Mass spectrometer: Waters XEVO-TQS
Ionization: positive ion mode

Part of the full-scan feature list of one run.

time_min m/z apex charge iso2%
12.73 186.020 4.5e5 - -
12.73 358.714 4.3e5 - -
12.78 422.467 7.0e5 - -
12.78 465.864 6.0e5 - -
12.84 422.147 1.3e6 - -
12.84 514.703 6.2e5 - -
12.84 448.774 5.1e5 - -
12.84 359.163 4.5e5 - -
12.84 466.312 4.4e5 - -
12.84 489.803 3.7e5 - -
12.89 190.885 6.8e5 - -
12.89 563.989 5.5e5 - -
12.89 149.983 4.5e5 - -
12.89 437.125 4.0e5 - -
12.89 385.982 3.4e5 - -
12.89 429.828 3.3e5 - -
12.94 268.975 8.0e5 - -
12.94 268.911 7.6e5 - -
12.94 268.399 5.5e5 - -
12.94 509.262 4.3e5 - -
12.94 269.231 2.7e5 - -
12.99 422.211 1.5e6 - -
12.99 268.655 1.0e6 - -
12.99 230.954 9.8e5 - -
12.99 190.693 8.5e5 - -
12.99 395.583 5.4e5 - -
12.99 178.595 4.7e5 - -
12.99 178.979 4.4e5 - -
13.05 230.762 1.1e6 - -
13.05 149.919 6.2e5 - -
13.05 432.516 4.8e5 - -
13.05 120.220 3.9e5 - -
13.10 231.210 1.2e6 - -
13.10 358.714 7.1e5 - -
13.10 490.123 5.5e5 - -
13.10 448.838 5.1e5 - -
13.10 466.376 4.8e5 - -
13.15 514.767 6.8e5 - -
13.15 119.964 2.7e5 - -
13.21 422.083 1.3e6 - -
13.21 350.905 1.1e6 - -
13.21 230.698 1.0e6 - -
13.21 530.705 5.8e5 - -
13.21 359.034 5.2e5 - -
13.21 161.953 4.8e5 - -
13.21 431.876 4.7e5 - -
13.21 432.772 3.3e5 - -
13.26 395.327 1.3e6 - -
13.26 492.684 8.3e5 - -
13.26 432.900 8.2e5 - -
13.26 119.643 6.2e5 - -
13.26 493.004 5.6e5 - -
13.26 493.708 3.8e5 - -
13.31 167.202 1.2e6 - -
13.31 191.013 6.8e5 - -
13.31 448.710 4.8e5 - -
13.31 505.613 4.1e5 - -
13.31 180.771 3.4e5 - -
13.31 178.723 2.7e5 - -
13.36 395.647 5.9e5 - -
13.36 466.696 4.7e5 - -
13.36 278.832 4.3e5 - -
13.36 358.842 3.8e5 - -
13.36 423.363 3.7e5 - -
13.42 493.196 1.6e6 - -
13.42 465.928 7.6e5 - -
13.42 359.099 5.6e5 - -
13.47 465.800 1.9e6 - -
13.47 421.635 1.8e6 - -
13.47 278.896 1.5e6 - -
13.47 231.018 9.3e5 - -
13.47 493.068 8.1e5 - -
13.47 395.455 6.5e5 - -
13.47 439.109 5.8e5 - -
13.47 191.205 5.6e5 - -
13.47 358.586 3.1e5 - -
13.52 422.979 1.4e6 - -
13.52 432.452 1.0e6 - -
13.52 395.711 8.7e5 - -
13.52 230.506 8.2e5 - -
13.52 191.269 6.8e5 - -
13.52 358.906 6.7e5 - -
13.52 181.027 4.2e5 - -
13.52 409.089 4.2e5 - -
13.52 192.101 4.2e5 - -
13.57 149.087 1.3e6 - -
13.57 394.559 1.1e6 - -
13.57 148.895 1.0e6 - -
13.57 278.640 9.5e5 - -
13.57 530.769 6.7e5 - -
13.63 200.102 8.1e5 - -
13.63 422.595 6.7e5 - -
13.63 148.511 6.4e5 - -
13.63 269.167 5.8e5 - -
13.63 179.811 4.9e5 - -
13.68 514.575 1.0e6 - -
13.68 514.831 1.0e6 - -
13.68 422.339 9.9e5 - -
13.68 432.580 5.7e5 - -
13.68 120.092 5.6e5 - -
